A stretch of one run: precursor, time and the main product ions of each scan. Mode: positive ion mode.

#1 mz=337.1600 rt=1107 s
Mz 123.1518 Int 6; Mz 203.1929 Int 5; Mz 238.1160 Int 4; Mz 249.2036 Int 5; Mz 263.2789 Int 8; Mz 277.2131 Int 19; Mz 279.1543 Int 10; Mz 281.1189 Int 8; Mz 291.1302 Int 8; Mz 295.2263 Int 4; Mz 301.1676 Int 9; Mz 305.3051 Int 5; Mz 319.2000 Int 100; Mz 320.2547 Int 7

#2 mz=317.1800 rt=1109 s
Mz 117.0818 Int 90; Mz 118.0691 Int 100; Mz 119.0509 Int 31; Mz 121.1071 Int 5; Mz 122.0814 Int 4; Mz 193.2364 Int 6; Mz 194.1494 Int 16; Mz 195.1356 Int 18; Mz 196.0135 Int 7; Mz 197.2136 Int 7; Mz 299.2661 Int 34; Mz 300.1847 Int 6

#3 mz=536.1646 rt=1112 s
Mz 149.0445 Int 48; Mz 167.0550 Int 17; Mz 221.0838 Int 10; Mz 223.0629 Int 10; Mz 239.0944 Int 6; Mz 281.0504 Int 60; Mz 299.0610 Int 100; Mz 341.0168 Int 7; Mz 344.9756 Int 21; Mz 359.0276 Int 17; Mz 415.0355 Int 45; Mz 417.8557 Int 7; Mz 476.8688 Int 8

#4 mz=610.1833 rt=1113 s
Mz 149.0444 Int 16; Mz 167.0548 Int 6; Mz 221.0837 Int 27; Mz 239.0941 Int 16; Mz 281.0503 Int 14; Mz 285.0088 Int 31; Mz 299.0608 Int 23; Mz 344.9756 Int 6; Mz 355.0691 Int 100; Mz 400.9833 Int 9; Mz 415.0352 Int 11; Mz 418.9935 Int 9

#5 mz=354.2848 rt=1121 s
Mz 103.0625 Int 100; Mz 175.0483 Int 68; Mz 336.2904 Int 22; Mz 337.2782 Int 41

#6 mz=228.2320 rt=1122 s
Mz 113.1369 Int 8; Mz 128.1007 Int 19; Mz 153.0424 Int 6; Mz 168.1304 Int 22; Mz 170.1984 Int 10; Mz 171.2154 Int 6; Mz 175.1966 Int 11; Mz 182.1870 Int 8; Mz 186.1393 Int 16; Mz 192.2323 Int 18; Mz 193.1536 Int 42; Mz 200.0502 Int 8; Mz 210.2074 Int 100; Mz 211.1646 Int 59

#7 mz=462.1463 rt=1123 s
Mz 443.4811 Int 7; Mz 444.3129 Int 18; Mz 445.1086 Int 100

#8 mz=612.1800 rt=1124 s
Mz 149.0445 Int 23; Mz 221.0842 Int 31; Mz 223.0805 Int 13; Mz 239.0947 Int 19; Mz 281.0507 Int 9; Mz 285.0090 Int 27; Mz 287.0063 Int 20; Mz 299.0614 Int 18; Mz 301.0577 Int 16; Mz 355.0693 Int 63; Mz 356.0694 Int 35; Mz 357.0667 Int 100; Mz 402.9822 Int 13; Mz 417.0350 Int 13

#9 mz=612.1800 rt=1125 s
Mz 221.1080 Int 5; Mz 281.0785 Int 5; Mz 355.0337 Int 62; Mz 356.0665 Int 39; Mz 357.0624 Int 100; Mz 373.1113 Int 5; Mz 527.3596 Int 6; Mz 552.1910 Int 5; Mz 579.1392 Int 11; Mz 594.5887 Int 8; Mz 595.2809 Int 14

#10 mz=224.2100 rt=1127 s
Mz 110.0627 Int 24; Mz 124.0454 Int 86; Mz 124.9361 Int 8; Mz 138.1560 Int 66; Mz 152.2007 Int 100; Mz 153.0947 Int 6; Mz 164.0624 Int 6; Mz 167.1893 Int 17; Mz 182.1377 Int 9; Mz 206.1455 Int 16; Mz 207.1801 Int 12

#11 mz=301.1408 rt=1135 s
Mz 149.1937 Int 8; Mz 165.1727 Int 7; Mz 168.1034 Int 7; Mz 177.1428 Int 7; Mz 201.1210 Int 7; Mz 217.1976 Int 21; Mz 219.0870 Int 10; Mz 227.0686 Int 15; Mz 240.2673 Int 13; Mz 241.1215 Int 11; Mz 243.2526 Int 16; Mz 245.1499 Int 25; Mz 283.2350 Int 100; Mz 284.0533 Int 19

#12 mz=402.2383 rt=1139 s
Mz 283.3477 Int 17; Mz 317.1397 Int 14; Mz 318.1508 Int 100; Mz 325.1687 Int 14; Mz 341.2312 Int 10; Mz 342.2067 Int 32; Mz 343.2480 Int 14; Mz 360.2806 Int 11; Mz 366.2415 Int 14; Mz 367.2847 Int 19; Mz 374.3892 Int 21; Mz 383.4052 Int 15; Mz 384.3295 Int 67; Mz 385.2461 Int 82

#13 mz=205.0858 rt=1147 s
Mz 103.0896 Int 10; Mz 121.1321 Int 8; Mz 135.1027 Int 48; Mz 143.1366 Int 5; Mz 146.9928 Int 9; Mz 149.0406 Int 100; Mz 161.0185 Int 14; Mz 163.1034 Int 44; Mz 164.1086 Int 21; Mz 170.0803 Int 4; Mz 177.1999 Int 20; Mz 187.1641 Int 18; Mz 188.2413 Int 20

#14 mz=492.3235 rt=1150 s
Mz 393.0446 Int 5; Mz 474.4632 Int 26; Mz 475.3336 Int 100; Mz 484.0161 Int 18

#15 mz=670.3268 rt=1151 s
Mz 371.2253 Int 7; Mz 521.3887 Int 6; Mz 553.0411 Int 6; Mz 558.1497 Int 6; Mz 585.2880 Int 12; Mz 607.2540 Int 9; Mz 610.3718 Int 12; Mz 612.5742 Int 13; Mz 614.3691 Int 24; Mz 628.3791 Int 9; Mz 635.4285 Int 12; Mz 652.5395 Int 32; Mz 653.3887 Int 100; Mz 654.4610 Int 8

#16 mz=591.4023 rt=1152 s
Mz 478.6691 Int 6; Mz 489.2340 Int 4; Mz 507.0559 Int 6; Mz 515.5912 Int 4; Mz 531.2139 Int 8; Mz 532.2676 Int 6; Mz 533.3297 Int 100; Mz 547.0808 Int 10; Mz 555.4141 Int 6; Mz 573.3345 Int 29; Mz 574.3978 Int 89

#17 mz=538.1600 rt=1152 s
Mz 149.0444 Int 12; Mz 263.9005 Int 8; Mz 283.0474 Int 9; Mz 299.0608 Int 11; Mz 301.0582 Int 13; Mz 304.9035 Int 22; Mz 322.9141 Int 44; Mz 360.8380 Int 23; Mz 417.0335 Int 12; Mz 419.8514 Int 96; Mz 435.8460 Int 9; Mz 436.8533 Int 12; Mz 453.8568 Int 19; Mz 478.8647 Int 100

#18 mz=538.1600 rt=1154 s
Mz 281.0687 Int 8; Mz 283.0560 Int 10; Mz 505.1272 Int 40; Mz 520.5227 Int 11; Mz 521.2032 Int 100

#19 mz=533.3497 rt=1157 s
Mz 371.2423 Int 10; Mz 403.3853 Int 12; Mz 417.2462 Int 12; Mz 471.4590 Int 21; Mz 472.6634 Int 14; Mz 473.3189 Int 32; Mz 475.2588 Int 37; Mz 477.0396 Int 34; Mz 489.2567 Int 16; Mz 491.2651 Int 10; Mz 515.3153 Int 100; Mz 516.3536 Int 41; Mz 524.8386 Int 36; Mz 525.4727 Int 15

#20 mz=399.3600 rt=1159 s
Mz 198.9917 Int 14; Mz 255.2359 Int 11; Mz 296.2945 Int 58; Mz 299.1163 Int 100; Mz 341.2632 Int 15; Mz 381.2374 Int 12; Mz 382.1853 Int 4

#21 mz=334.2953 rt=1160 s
Mz 83.0962 Int 10; Mz 95.0827 Int 7; Mz 111.0568 Int 9; Mz 113.0709 Int 39; Mz 131.0698 Int 100; Mz 149.1833 Int 7; Mz 212.2369 Int 6; Mz 224.2769 Int 7; Mz 257.0458 Int 5; Mz 277.1348 Int 6; Mz 291.2391 Int 5; Mz 299.2184 Int 11; Mz 316.2938 Int 24; Mz 317.2991 Int 27

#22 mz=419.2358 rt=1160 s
Mz 95.0852 Int 4; Mz 109.1009 Int 5; Mz 123.0804 Int 6; Mz 251.0463 Int 32; Mz 265.2523 Int 9; Mz 292.2010 Int 19; Mz 293.2051 Int 10; Mz 307.1082 Int 40; Mz 335.8304 Int 4; Mz 360.8378 Int 100; Mz 363.1715 Int 14

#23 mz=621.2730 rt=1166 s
Mz 377.0543 Int 6; Mz 433.1168 Int 11; Mz 509.1480 Int 13; Mz 565.2104 Int 94; Mz 621.2727 Int 100

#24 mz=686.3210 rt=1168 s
Mz 341.1276 Int 4; Mz 357.0845 Int 7; Mz 429.0915 Int 22; Mz 430.2209 Int 20; Mz 431.1645 Int 49; Mz 565.6835 Int 6; Mz 601.3158 Int 6; Mz 613.3597 Int 12; Mz 621.4609 Int 5; Mz 623.3766 Int 5; Mz 626.3192 Int 7; Mz 642.2513 Int 5; Mz 668.4096 Int 9; Mz 669.3679 Int 100

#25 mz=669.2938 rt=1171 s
Mz 195.1162 Int 8; Mz 371.1847 Int 6; Mz 550.6783 Int 6; Mz 556.9130 Int 7; Mz 571.5762 Int 14; Mz 584.1993 Int 11; Mz 595.2312 Int 16; Mz 609.1797 Int 9; Mz 610.1199 Int 7; Mz 611.1666 Int 9; Mz 613.2759 Int 38; Mz 621.3185 Int 100; Mz 651.3063 Int 43; Mz 652.3349 Int 6

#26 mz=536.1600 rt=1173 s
Mz 149.0446 Int 43; Mz 167.0550 Int 16; Mz 221.0839 Int 10; Mz 223.0631 Int 10; Mz 239.0946 Int 6; Mz 281.0505 Int 58; Mz 299.0611 Int 100; Mz 341.0171 Int 7; Mz 344.9759 Int 13; Mz 359.0278 Int 16; Mz 415.0356 Int 57; Mz 503.1064 Int 10

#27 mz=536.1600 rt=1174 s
Mz 281.0355 Int 22; Mz 503.1063 Int 35; Mz 519.1225 Int 100

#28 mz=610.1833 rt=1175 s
Mz 149.0445 Int 16; Mz 167.0549 Int 6; Mz 221.0838 Int 27; Mz 239.0944 Int 17; Mz 281.0504 Int 13; Mz 285.0089 Int 29; Mz 299.0609 Int 21; Mz 344.9754 Int 5; Mz 355.0692 Int 100; Mz 400.9839 Int 9; Mz 415.0355 Int 10; Mz 418.9940 Int 7

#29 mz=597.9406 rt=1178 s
Mz 465.3457 Int 11; Mz 478.3805 Int 12; Mz 498.6783 Int 10; Mz 513.0163 Int 31; Mz 537.8620 Int 100; Mz 539.2780 Int 15; Mz 540.5021 Int 16; Mz 541.2901 Int 26; Mz 542.2873 Int 23; Mz 553.4993 Int 9; Mz 579.4220 Int 36; Mz 580.3527 Int 50; Mz 581.4370 Int 23; Mz 589.2560 Int 14

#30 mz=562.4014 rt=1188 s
Mz 363.0637 Int 19; Mz 365.2744 Int 18; Mz 387.2355 Int 17; Mz 403.3216 Int 17; Mz 413.3456 Int 16; Mz 475.2721 Int 26; Mz 477.2011 Int 21; Mz 502.3651 Int 38; Mz 503.3570 Int 51; Mz 526.5304 Int 30; Mz 527.4882 Int 29; Mz 543.7296 Int 29; Mz 544.4516 Int 77; Mz 545.4361 Int 100

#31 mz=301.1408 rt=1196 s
Mz 217.0868 Int 46; Mz 240.1671 Int 10; Mz 283.2695 Int 100

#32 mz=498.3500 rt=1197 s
Mz 104.1068 Int 47; Mz 105.1100 Int 17; Mz 184.0729 Int 100; Mz 185.0766 Int 37; Mz 186.0773 Int 31; Mz 441.2164 Int 5; Mz 442.2188 Int 31; Mz 480.3344 Int 9

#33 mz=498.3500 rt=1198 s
Mz 104.0755 Int 8; Mz 184.0675 Int 24; Mz 185.0750 Int 9; Mz 186.0243 Int 6; Mz 441.2500 Int 8; Mz 442.2507 Int 5; Mz 478.4068 Int 4; Mz 479.4164 Int 40; Mz 480.3930 Int 100; Mz 481.3524 Int 4

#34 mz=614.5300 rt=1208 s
Mz 460.4768 Int 11; Mz 475.4640 Int 25; Mz 476.4524 Int 6; Mz 501.5235 Int 8; Mz 502.4802 Int 100; Mz 503.4706 Int 18; Mz 597.4875 Int 8

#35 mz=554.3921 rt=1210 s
Mz 283.9859 Int 6; Mz 494.2009 Int 5; Mz 495.3728 Int 4; Mz 496.3901 Int 100; Mz 498.3123 Int 6; Mz 511.3333 Int 5; Mz 519.4766 Int 5; Mz 536.2924 Int 23; Mz 537.4386 Int 74

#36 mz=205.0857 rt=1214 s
Mz 99.1035 Int 8; Mz 105.1099 Int 22; Mz 109.0466 Int 9; Mz 123.1284 Int 9; Mz 135.1018 Int 20; Mz 148.9284 Int 100; Mz 161.1331 Int 16; Mz 163.1589 Int 58; Mz 164.0153 Int 45; Mz 177.2104 Int 43; Mz 187.2080 Int 80; Mz 188.1318 Int 29; Mz 202.2094 Int 9

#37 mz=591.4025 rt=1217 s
Mz 533.3563 Int 100; Mz 573.4847 Int 11; Mz 574.4584 Int 25

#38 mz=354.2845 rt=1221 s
Mz 103.0535 Int 100; Mz 175.0490 Int 67; Mz 336.1974 Int 20; Mz 337.2222 Int 43

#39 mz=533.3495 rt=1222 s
Mz 96.9072 Int 7; Mz 184.8938 Int 7; Mz 184.9954 Int 11; Mz 193.0991 Int 14; Mz 210.0004 Int 7; Mz 272.0854 Int 7; Mz 303.2032 Int 7; Mz 371.1633 Int 20; Mz 374.6559 Int 7; Mz 392.2868 Int 100; Mz 421.1754 Int 23; Mz 474.8710 Int 31; Mz 501.5638 Int 6; Mz 515.4034 Int 8

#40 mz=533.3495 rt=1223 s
Mz 391.3506 Int 15; Mz 392.3677 Int 100; Mz 393.4117 Int 6; Mz 418.9583 Int 6; Mz 421.3262 Int 8; Mz 448.3888 Int 6; Mz 473.2628 Int 8; Mz 474.3080 Int 5; Mz 475.3963 Int 16; Mz 477.3027 Int 13; Mz 497.4541 Int 6; Mz 515.2845 Int 49; Mz 516.3916 Int 19; Mz 525.1615 Int 7

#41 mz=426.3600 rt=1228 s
Mz 241.2180 Int 5; Mz 247.2942 Int 8; Mz 255.2315 Int 6; Mz 269.2538 Int 11; Mz 283.3273 Int 9; Mz 297.3390 Int 13; Mz 311.2456 Int 7; Mz 363.2089 Int 5; Mz 366.3150 Int 9; Mz 367.3384 Int 39; Mz 368.3169 Int 5; Mz 391.4135 Int 7; Mz 408.3134 Int 35; Mz 409.3818 Int 100

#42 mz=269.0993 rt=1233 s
Mz 135.0332 Int 7; Mz 149.1421 Int 5; Mz 151.1571 Int 6; Mz 153.1109 Int 6; Mz 191.2176 Int 9; Mz 195.2100 Int 8; Mz 209.2204 Int 22; Mz 211.1607 Int 14; Mz 213.2346 Int 6; Mz 227.2079 Int 12; Mz 233.1768 Int 54; Mz 237.2916 Int 11; Mz 251.2436 Int 100; Mz 252.2446 Int 9

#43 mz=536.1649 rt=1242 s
Mz 149.0445 Int 51; Mz 167.0549 Int 17; Mz 221.0837 Int 9; Mz 223.0629 Int 9; Mz 239.0945 Int 7; Mz 281.0504 Int 59; Mz 299.0609 Int 100; Mz 341.0169 Int 8; Mz 344.9756 Int 22; Mz 359.0276 Int 16; Mz 415.0354 Int 47; Mz 417.8561 Int 6; Mz 476.8683 Int 5

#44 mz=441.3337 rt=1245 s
Mz 123.0200 Int 8; Mz 185.1401 Int 10; Mz 269.1989 Int 14; Mz 309.2108 Int 9; Mz 315.2278 Int 38; Mz 322.3602 Int 8; Mz 357.2515 Int 11; Mz 381.3429 Int 18; Mz 383.4145 Int 14; Mz 385.2658 Int 49; Mz 397.3759 Int 8; Mz 405.4141 Int 12; Mz 423.4169 Int 100; Mz 424.2699 Int 25

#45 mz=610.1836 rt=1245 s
Mz 149.0444 Int 15; Mz 167.0548 Int 5; Mz 184.0728 Int 4; Mz 221.0839 Int 27; Mz 239.0944 Int 16; Mz 281.0504 Int 12; Mz 285.0088 Int 29; Mz 299.0609 Int 21; Mz 344.9758 Int 5; Mz 355.0691 Int 100; Mz 400.9838 Int 9; Mz 415.0348 Int 11; Mz 418.9942 Int 8; Mz 525.2741 Int 4

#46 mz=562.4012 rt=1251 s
Mz 362.1990 Int 21; Mz 475.3546 Int 24; Mz 477.2934 Int 20; Mz 499.1895 Int 21; Mz 501.2940 Int 23; Mz 502.4361 Int 44; Mz 503.4116 Int 72; Mz 504.3874 Int 43; Mz 506.1069 Int 16; Mz 519.1641 Int 16; Mz 527.4681 Int 18; Mz 543.2898 Int 19; Mz 544.4681 Int 67; Mz 545.4243 Int 100

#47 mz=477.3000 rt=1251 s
Mz 102.1275 Int 27; Mz 239.1055 Int 7; Mz 308.1126 Int 5; Mz 309.1115 Int 6; Mz 314.2777 Int 6; Mz 364.1737 Int 20; Mz 365.1772 Int 37; Mz 416.2237 Int 14; Mz 421.2398 Int 7; Mz 433.2306 Int 17; Mz 434.2350 Int 100

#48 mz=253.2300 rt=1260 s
Mz 59.0649 Int 9; Mz 138.1267 Int 34; Mz 139.1099 Int 18; Mz 141.1152 Int 5; Mz 154.1458 Int 9; Mz 178.1776 Int 14; Mz 180.1805 Int 19; Mz 181.1715 Int 38; Mz 193.1194 Int 5; Mz 195.0132 Int 24; Mz 196.1727 Int 68; Mz 211.0287 Int 16; Mz 235.2209 Int 100; Mz 236.1905 Int 38

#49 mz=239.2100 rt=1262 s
Mz 124.1026 Int 15; Mz 125.1329 Int 6; Mz 138.1225 Int 12; Mz 139.0996 Int 13; Mz 140.1245 Int 6; Mz 164.1306 Int 13; Mz 166.1324 Int 9; Mz 167.1270 Int 10; Mz 179.1623 Int 6; Mz 182.1652 Int 36; Mz 196.2011 Int 16; Mz 197.1610 Int 5; Mz 221.2052 Int 100; Mz 222.2047 Int 32

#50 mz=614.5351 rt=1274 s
Mz 415.2603 Int 8; Mz 460.4449 Int 11; Mz 475.4257 Int 27; Mz 501.5120 Int 9; Mz 502.4351 Int 100; Mz 503.4588 Int 7; Mz 597.4951 Int 54

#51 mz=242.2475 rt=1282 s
Mz 128.1358 Int 8; Mz 142.0806 Int 4; Mz 164.1077 Int 5; Mz 182.1669 Int 14; Mz 184.1667 Int 11; Mz 189.2005 Int 25; Mz 196.0763 Int 5; Mz 198.1811 Int 8; Mz 200.1779 Int 10; Mz 206.2293 Int 6; Mz 207.1561 Int 50; Mz 207.8891 Int 4; Mz 224.1579 Int 64; Mz 225.1613 Int 100

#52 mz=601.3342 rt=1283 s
Mz 180.9462 Int 17; Mz 415.4021 Int 18; Mz 416.3820 Int 15; Mz 443.3814 Int 34; Mz 463.4879 Int 16; Mz 503.4376 Int 20; Mz 541.3530 Int 56; Mz 543.3684 Int 19; Mz 555.7063 Int 13; Mz 565.5059 Int 20; Mz 571.4147 Int 20; Mz 583.5604 Int 100; Mz 584.5077 Int 93; Mz 593.4584 Int 14

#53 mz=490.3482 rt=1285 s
Mz 165.0424 Int 10; Mz 351.4254 Int 100; Mz 354.2401 Int 12; Mz 355.2512 Int 10; Mz 378.3140 Int 43; Mz 406.1706 Int 11; Mz 430.0038 Int 18; Mz 434.0760 Int 13; Mz 446.1826 Int 18; Mz 455.3203 Int 27; Mz 458.4717 Int 10; Mz 471.4729 Int 10; Mz 472.3797 Int 49; Mz 473.2566 Int 72

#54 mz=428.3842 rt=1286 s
Mz 209.0380 Int 9; Mz 255.0925 Int 8; Mz 269.2929 Int 18; Mz 270.2555 Int 21; Mz 318.9908 Int 41; Mz 341.0039 Int 100; Mz 343.2392 Int 22; Mz 368.2074 Int 19; Mz 370.3926 Int 8; Mz 371.1011 Int 10; Mz 393.2173 Int 9; Mz 398.1453 Int 10; Mz 410.3263 Int 45; Mz 411.3131 Int 46

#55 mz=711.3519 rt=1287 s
Mz 291.0856 Int 4; Mz 571.3434 Int 5; Mz 613.5814 Int 8; Mz 626.2941 Int 8; Mz 651.3356 Int 14; Mz 653.3297 Int 100; Mz 654.2449 Int 9; Mz 675.8834 Int 9; Mz 676.6245 Int 4; Mz 693.2108 Int 18; Mz 694.3840 Int 10

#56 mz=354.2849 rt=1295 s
Mz 103.0687 Int 100; Mz 175.1444 Int 67; Mz 319.3521 Int 4; Mz 336.4011 Int 25; Mz 337.2708 Int 44

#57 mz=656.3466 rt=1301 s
Mz 457.2898 Int 12; Mz 541.4663 Int 5; Mz 544.0345 Int 4; Mz 570.9237 Int 8; Mz 595.4015 Int 5; Mz 596.8612 Int 5; Mz 598.0416 Int 5; Mz 600.2695 Int 9; Mz 638.4267 Int 19; Mz 639.3603 Int 100

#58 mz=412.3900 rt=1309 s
Mz 299.3127 Int 6; Mz 327.1305 Int 7; Mz 349.3737 Int 9; Mz 352.3074 Int 45; Mz 353.3344 Int 7; Mz 366.4191 Int 8; Mz 367.0374 Int 6; Mz 367.6574 Int 7; Mz 369.4061 Int 5; Mz 370.1661 Int 11; Mz 380.4551 Int 6; Mz 394.3221 Int 87; Mz 395.3281 Int 100; Mz 396.3685 Int 7

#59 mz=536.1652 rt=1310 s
Mz 149.0445 Int 48; Mz 167.0549 Int 16; Mz 221.0838 Int 10; Mz 223.0629 Int 10; Mz 239.0943 Int 7; Mz 281.0504 Int 56; Mz 299.0609 Int 100; Mz 341.0167 Int 8; Mz 344.9754 Int 19; Mz 359.0275 Int 14; Mz 415.0354 Int 43; Mz 417.8558 Int 9; Mz 476.8693 Int 9

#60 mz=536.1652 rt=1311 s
Mz 281.0328 Int 21; Mz 503.1457 Int 37; Mz 519.1592 Int 100

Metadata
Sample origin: Homo sapiens
Instrument: LTQ Orbitrap Velos
Material: primary human airway epithelial cells
Treatment: mock infection
Extract: MPLEx chloroform/methanol, organic phase
Method: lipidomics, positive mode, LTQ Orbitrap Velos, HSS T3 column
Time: 36 h
Project: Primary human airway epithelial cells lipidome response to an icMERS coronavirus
